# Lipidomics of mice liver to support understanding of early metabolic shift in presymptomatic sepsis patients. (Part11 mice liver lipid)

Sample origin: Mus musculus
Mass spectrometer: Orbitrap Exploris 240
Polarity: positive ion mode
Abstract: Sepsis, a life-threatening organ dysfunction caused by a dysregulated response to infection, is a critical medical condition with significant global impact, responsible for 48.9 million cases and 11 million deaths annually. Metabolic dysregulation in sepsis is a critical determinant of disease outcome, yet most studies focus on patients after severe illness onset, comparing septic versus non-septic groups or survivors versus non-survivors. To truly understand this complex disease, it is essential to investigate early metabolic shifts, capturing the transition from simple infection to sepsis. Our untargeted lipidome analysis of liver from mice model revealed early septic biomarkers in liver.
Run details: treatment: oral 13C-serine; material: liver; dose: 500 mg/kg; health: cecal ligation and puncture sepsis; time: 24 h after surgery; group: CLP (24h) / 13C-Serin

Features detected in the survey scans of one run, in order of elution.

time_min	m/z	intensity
16.44	584.473	1.5e5
16.45	968.864	7.8e5
16.45	1174.829	4.6e5
16.45	438.379	2.6e5
16.45	776.570	2.4e5
16.46	947.741	9.7e5
16.46	949.750	2.9e5
16.46	716.521	2.0e5
16.46	274.274	2.0e5
16.46	750.556	1.7e5
16.46	356.909	1.5e5
16.47	724.538	1.2e5
16.47	728.659	1.2e5
16.48	981.789	1.9e5
16.49	955.773	3.0e5
16.49	971.748	2.7e5
16.49	977.835	1.6e5
16.49	997.762	1.4e5
16.51	815.710	3.5e5
16.51	945.730	1.2e5
16.52	831.684	1.8e5
16.52	837.774	1.7e5
16.52	981.864	1.4e5
16.53	810.754	5.2e5
16.54	952.832	7.3e5
16.54	1008.894	4.0e5
16.54	862.786	3.8e5
16.54	866.817	3.6e5
16.54	973.756	3.2e5
16.54	978.847	2.9e5
16.54	671.574	2.7e5
16.54	867.741	2.5e5
16.54	816.713	1.9e5
16.54	994.878	1.7e5
16.54	841.726	1.5e5
16.54	883.715	1.3e5
16.55	957.788	4.6e5
16.55	687.547	3.0e5
16.55	836.770	2.4e5
16.55	983.804	1.5e5
16.55	1034.909	1.5e5
16.55	1320.158	1.1e5
16.56	888.801	7.3e5
16.56	893.757	4.4e5
16.56	945.867	3.1e5
16.56	914.815	3.0e5
16.56	935.745	1.4e5
16.56	971.882	1.3e5
16.56	1211.340	1.3e5
16.57	909.731	2.5e5
16.57	919.772	1.7e5
16.57	706.586	1.6e5
16.65	797.928	1.4e5
16.66	760.463	2.4e5
16.66	1248.848	2.0e5
16.66	368.425	1.7e5
16.66	777.573	1.6e5
16.67	202.078	1.2e6
16.67	871.715	7.2e5
16.67	892.833	6.5e5
16.67	866.818	2.9e5
16.67	818.597	1.8e5
16.67	834.827	1.7e5
16.67	695.021	1.7e5
16.67	762.559	1.5e5
16.67	984.727	1.5e5
16.67	992.741	1.4e5
16.67	681.845	1.4e5
16.67	788.479	1.4e5
16.67	1020.697	1.3e5
16.67	687.507	1.3e5
16.67	710.521	1.2e5
16.67	927.190	1.2e5
16.67	936.568	1.2e5
16.68	880.832	9.0e5
16.68	829.726	6.4e5
16.68	845.700	3.3e5
16.68	917.828	3.1e5
16.68	556.442	2.1e5
16.68	572.437	1.9e5
16.68	758.669	1.7e5
16.68	782.577	1.6e5
16.68	701.860	1.5e5
16.68	733.546	1.4e5
16.68	975.763	1.4e5
16.68	406.120	1.3e5
16.68	682.513	1.3e5
16.68	543.340	1.2e5
16.68	672.411	1.2e5
16.69	984.895	1.1e6
16.69	949.761	6.5e5
16.69	970.880	5.3e5
16.69	956.863	4.6e5
16.69	943.843	2.5e5
16.69	203.086	2.1e5
16.69	731.534	1.7e5
16.69	869.147	1.5e5
16.69	272.944	1.4e5
16.69	779.248	1.2e5
16.69	864.526	1.2e5
16.69	748.546	1.2e5
16.71	933.789	1.0e6
16.71	745.547	1.7e5
16.71	789.574	1.2e5
16.72	658.511	1.3e5
16.72	959.808	1.2e5
16.74	1285.859	1.6e5
16.79	843.741	2.0e5
16.80	890.814	2.2e5
16.80	895.772	1.2e5
16.83	838.786	3.4e5
16.83	1323.368	1.8e5
16.83	864.799	1.5e5
16.84	894.849	3.3e5
16.84	946.880	1.7e5
16.84	920.863	1.3e5
16.86	680.633	7.2e5
16.86	1354.251	5.1e5
16.86	1337.265	3.1e5
16.86	1332.323	2.8e5
16.86	1026.996	1.8e5
16.86	703.709	1.6e5
16.86	1316.295	1.4e5
16.87	696.608	3.7e5
16.87	1326.278	2.6e5
16.87	403.353	1.2e5
16.88	1331.233	3.6e5
16.94	909.788	5.2e5
16.94	925.762	3.1e5
16.94	935.804	2.8e5
16.94	986.910	2.8e5
16.94	946.880	2.0e5
16.94	951.777	1.4e5
16.95	904.833	9.1e5
16.95	878.817	6.5e5
16.95	960.895	5.3e5
16.95	930.849	5.1e5
16.95	908.864	4.6e5
16.95	934.878	4.0e5
16.95	883.772	3.6e5
16.96	852.802	6.5e5
16.96	857.757	4.1e5
16.96	899.746	1.9e5
16.97	873.731	1.9e5
17.05	866.816	1.6e5
17.06	1434.897	1.3e5
17.20	906.847	1.2e5
17.21	880.832	4.1e5
17.21	885.788	2.8e5
17.21	936.895	2.7e5
17.21	901.761	1.4e5
17.21	922.881	1.2e5
17.24	514.395	1.4e5
17.44	908.864	3.4e5
17.44	964.926	2.0e5
17.46	913.820	1.7e5
17.54	922.880	1.5e5
17.66	936.895	1.7e5
17.77	1195.125	1.4e5
18.02	1263.187	2.4e5
18.32	660.489	1.3e5
18.73	875.651	1.3e5
18.77	473.377	1.6e5
18.90	549.507	1.3e5
19.09	1007.724	1.2e5
19.19	371.240	7.0e5
19.20	745.547	1.3e5
19.23	985.231	1.2e5
19.25	759.672	1.2e5
19.42	856.305	1.2e5
19.47	776.574	1.4e5
19.62	743.546	1.1e5
19.63	749.548	1.1e5
19.70	245.100	2.3e5
19.73	777.575	1.2e5
19.74	277.910	1.7e5
19.77	868.646	1.4e5
19.81	797.928	1.3e5
19.90	1034.678	1.4e5
20.00	789.576	1.2e5
20.03	730.534	1.4e5
20.05	721.207	1.2e5
20.07	617.466	1.1e5
20.22	897.666	1.5e5
20.26	720.539	1.3e5
20.33	685.436	2.4e5
20.33	372.244	1.5e5
20.34	811.105	1.5e5
20.35	228.105	9.1e5
20.36	243.942	2.8e5
20.37	798.263	1.3e5
20.38	817.609	1.3e5
20.39	782.084	1.4e5
20.42	759.901	1.2e5
20.44	892.542	1.5e5
20.48	733.545	1.6e5
20.48	447.904	1.3e5
20.51	721.579	3.9e5
20.54	687.507	1.2e5
20.65	745.548	1.3e5
20.65	437.875	1.2e5
20.67	294.939	2.3e5
20.69	790.588	1.2e5
20.82	701.860	1.1e5
20.85	569.434	1.6e5
20.87	722.582	1.9e5
20.90	686.440	1.2e5
20.95	345.898	1.6e5
20.97	216.923	5.1e5
20.97	352.898	1.8e5
20.97	218.920	1.8e5
20.98	360.363	1.4e6
20.98	304.300	3.4e5
20.98	420.885	2.6e5
20.98	488.873	2.3e5
20.98	556.860	1.9e5
20.98	332.331	1.7e5
20.98	515.892	1.2e5
20.99	217.105	2.4e5
20.99	624.847	2.0e5
20.99	692.835	1.6e5
20.99	760.821	1.3e5
21.00	498.901	5.9e5
21.00	272.944	4.7e5
21.00	408.919	3.9e5
21.00	476.907	2.4e5
21.00	544.894	2.3e5
21.01	362.926	6.0e5
21.01	566.889	5.4e5
21.01	295.957	4.7e5
21.01	440.870	1.7e5
21.01	346.009	1.6e5
21.01	378.900	1.5e5
21.01	310.009	1.4e5
21.01	514.875	1.3e5
21.03	430.914	9.3e5
21.03	634.876	4.3e5
21.03	702.863	3.5e5
21.03	395.411	3.0e5
21.03	242.925	2.9e5
21.03	770.851	2.7e5
21.03	304.895	2.4e5
21.03	612.882	2.2e5
21.03	446.888	2.1e5
21.03	838.839	2.0e5
21.03	582.863	1.7e5
21.03	340.932	1.6e5
21.03	906.826	1.4e5
21.03	650.850	1.2e5
21.03	279.179	1.2e5
21.03	508.857	1.2e5
21.04	560.871	2.1e5
21.04	696.846	1.9e5
21.04	680.869	1.6e5
21.04	832.820	1.5e5
21.04	748.856	1.4e5
21.04	884.832	1.3e5
21.05	288.922	7.6e5
21.05	424.897	3.5e5
21.05	492.884	2.5e5
21.05	628.858	2.2e5
21.05	220.935	1.5e5
21.05	764.833	1.4e5
21.05	356.909	1.4e5
21.06	300.895	2.1e5
21.06	436.871	1.4e5
21.06	504.859	1.4e5
21.07	368.883	1.5e5
21.08	232.908	1.4e5
21.11	362.866	1.3e5
21.20	294.878	1.2e5
21.24	786.601	2.8e5
21.24	760.584	1.6e5
21.25	758.569	2.1e5
21.25	810.601	1.2e5
21.45	471.796	5.9e5
21.45	379.014	3.3e5
21.45	469.799	1.2e5
21.64	758.569	1.6e5
